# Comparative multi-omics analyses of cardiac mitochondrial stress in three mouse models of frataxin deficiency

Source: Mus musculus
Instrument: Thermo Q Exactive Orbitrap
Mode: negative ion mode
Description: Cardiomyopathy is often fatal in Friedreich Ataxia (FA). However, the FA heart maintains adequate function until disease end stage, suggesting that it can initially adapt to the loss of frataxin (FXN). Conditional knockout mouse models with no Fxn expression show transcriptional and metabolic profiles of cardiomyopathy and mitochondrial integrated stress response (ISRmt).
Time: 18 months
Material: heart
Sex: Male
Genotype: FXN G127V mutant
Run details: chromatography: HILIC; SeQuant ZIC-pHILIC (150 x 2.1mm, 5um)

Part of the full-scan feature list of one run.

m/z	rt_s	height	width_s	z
818.132	662	2.2e4	10	-
436.051	662	2.1e4	5	-
154.975	662	1.8e4	7	-
382.033	663	9.4e4	11	-
688.171	663	9.3e4	15	-
170.046	663	7.1e4	415	-
138.031	663	6.0e4	62	-
113.061	663	2.8e4	55	-
302.055	663	2.7e4	18	-
263.035	663	2.5e4	107	-
118.041	663	2.4e4	32	-
163.061	663	2.4e4	33	-
128.046	663	2.3e4	49	-
117.075	663	2.3e4	24	-
205.072	663	2.0e4	22	-
272.045	664	5.5e4	15	-
345.889	664	4.6e4	11	-
696.125	664	4.0e4	11	-
192.067	664	3.1e4	9	-
443.038	664	2.6e4	11	-
256.236	664	2.5e4	34	-
512.103	664	2.4e4	7	-
301.033	664	2.0e4	10	-
73.793	665	8.0e4	13	-
556.093	665	5.5e4	12	-
77.015	665	5.4e4	12	-
110.001	665	3.0e4	20	-
77.128	665	2.6e4	8	-
78.958	667	7.7e4	12	-
78.957	667	4.8e4	12	-
208.061	667	2.1e4	27	-
86.516	668	9.7e4	13	-
87.020	668	7.9e4	418	-
249.055	668	5.0e4	16	-
86.025	668	4.9e4	415	-
73.905	668	3.3e4	8	-
356.103	668	3.2e4	16	-
194.046	668	3.1e4	89	-
980.184	668	2.1e4	7	-
284.268	668	2.0e4	12	-
218.035	669	1.0e5	12	-
539.085	669	3.7e4	13	-
667.124	669	3.6e4	13	-
89.007	669	3.2e4	139	-
112.023	669	3.0e4	143	-
163.051	669	2.3e4	13	-
332.045	670	5.5e4	16	-
221.067	670	3.5e4	24	-
172.098	670	1.9e4	5	-
876.184	672	7.7e4	10	1
220.032	672	4.1e4	11	-
128.031	672	3.6e4	16	-
504.045	672	3.6e4	15	-
185.118	672	2.4e4	27	-
111.045	672	2.3e4	88	-
122.985	672	2.2e4	10	-
388.001	672	2.2e4	7	-
175.051	672	2.1e4	23	-
116.043	672	1.7e4	8	-
78.959	673	3.5e4	13	-
162.077	673	2.0e4	32	-
228.064	674	7.1e4	12	-
428.046	674	2.3e4	10	-
139.023	674	2.1e4	31	-
72.573	674	1.7e4	10	-
401.130	675	5.0e4	15	-
836.204	675	4.5e4	10	-
72.574	675	4.2e4	11	-
542.114	675	3.8e4	18	-
671.156	675	2.8e4	15	-
145.087	675	2.5e4	24	-
115.023	675	2.2e4	23	-
297.022	675	2.1e4	9	-
285.022	675	1.8e4	6	-
135.050	676	7.2e4	151	-
489.142	676	5.8e4	12	-
150.001	676	3.8e4	39	-
149.988	676	2.2e4	11	-
149.036	676	2.1e4	15	-
511.124	676	1.3e4	6	-
593.144	678	7.4e4	11	1
341.109	678	6.1e4	20	-
218.006	678	3.5e4	38	-
404.055	678	2.9e4	17	-
169.050	678	2.7e4	94	-
278.034	678	2.4e4	13	-
128.018	678	1.9e4	16	-
89.046	678	1.8e4	13	-
205.035	678	1.7e4	11	-
272.089	679	8.7e4	17	-
675.121	679	8.4e4	16	-
97.029	679	2.2e4	23	-
165.055	679	1.8e4	15	-
403.060	679	1.7e4	12	-
143.021	679	1.6e4	9	-
202.987	679	1.4e4	12	-
356.059	680	5.3e4	16	-
498.103	680	5.3e4	13	-
329.062	680	4.2e4	13	-
76.521	680	4.2e4	15	-
982.204	680	4.0e4	11	-
406.001	680	4.0e4	11	-
243.098	680	3.4e4	17	-
796.225	680	3.3e4	6	-
960.222	680	3.1e4	7	-
404.043	680	3.0e4	10	-
643.116	680	1.6e4	9	-
250.145	680	1.6e4	10	-
213.026	680	1.4e4	9	-
202.026	681	4.3e4	88	-
116.934	681	4.0e4	120	-
125.044	681	2.0e4	12	-
112.988	681	1.9e4	15	-
181.091	681	1.5e4	15	-
106.005	683	1.0e5	265	-
174.992	683	5.7e4	85	-
89.021	683	4.7e4	21	-
657.124	683	3.1e4	5	-
109.000	683	2.3e4	11	-
118.005	683	2.3e4	12	-
318.076	683	1.6e4	12	-
185.045	683	1.4e4	12	-
631.176	684	3.3e4	10	-
163.004	684	2.8e4	91	-
204.030	684	2.1e4	33	-
305.933	684	2.1e4	9	-
158.127	684	2.0e4	32	-
111.028	684	1.8e4	29	-
321.087	685	5.0e4	17	-
267.065	685	4.6e4	20	-
281.027	685	4.2e4	11	-
174.017	685	3.8e4	10	-
697.102	685	3.4e4	13	-
503.112	685	3.1e4	7	-
309.084	685	2.2e4	12	-
250.031	685	2.0e4	6	-
83.014	685	1.9e4	24	-
201.113	685	1.9e4	10	-
173.118	685	1.4e4	10	-
475.112	686	9.9e4	10	-
488.162	686	7.3e4	7	-
497.094	686	6.5e4	10	-
87.045	686	5.8e4	16	-
491.076	686	4.2e4	10	-
193.035	686	3.8e4	20	-
424.033	686	3.4e4	16	-
268.086	686	3.3e4	11	-
475.098	686	2.7e4	5	-
188.035	686	2.6e4	194	-
141.067	686	1.9e4	18	-
92.034	686	1.6e4	22	-
493.109	687	1.0e5	13	1
169.087	687	4.0e4	133	-
329.112	687	3.6e4	12	-
204.004	687	3.4e4	18	-
104.043	687	3.1e4	38	-
196.061	687	2.4e4	95	-
335.064	687	1.7e4	6	-
133.999	689	7.7e4	267	-
145.618	689	3.0e4	9	-
423.030	689	2.6e4	23	-
232.082	689	2.1e4	20	-
149.035	689	2.0e4	36	-
280.103	689	2.0e4	8	-
343.091	689	1.8e4	6	-
173.057	689	1.8e4	11	-
129.041	689	1.3e4	11	-
304.078	690	8.5e4	13	-
128.030	690	6.5e4	6	-
228.036	690	5.4e4	16	-
152.002	690	5.0e4	13	-
145.805	690	4.4e4	13	-
134.025	690	4.3e4	153	-
338.066	690	4.2e4	23	-
185.082	690	3.8e4	415	-
146.289	690	3.7e4	13	-
169.062	690	3.3e4	414	-
126.003	690	3.1e4	12	-
121.041	690	3.0e4	89	-
204.033	690	2.9e4	5	-
187.072	690	2.5e4	11	-
537.072	690	2.5e4	13	-
156.001	690	2.4e4	47	-
172.025	690	2.1e4	21	-
317.065	690	2.0e4	8	-
138.982	690	2.0e4	26	-
162.056	690	2.0e4	34	-
678.108	690	9.7e3	8	-
183.970	691	9.7e4	15	-
171.103	691	6.7e4	416	-
201.981	691	5.3e4	13	-
266.005	691	5.1e4	16	-
413.080	691	4.8e4	12	-
163.040	691	4.6e4	414	-
152.046	691	4.5e4	89	-
150.001	691	3.7e4	31	-
151.061	691	3.5e4	48	-
185.057	691	3.4e4	24	-
486.092	691	2.7e4	9	-
516.094	691	2.5e4	10	-
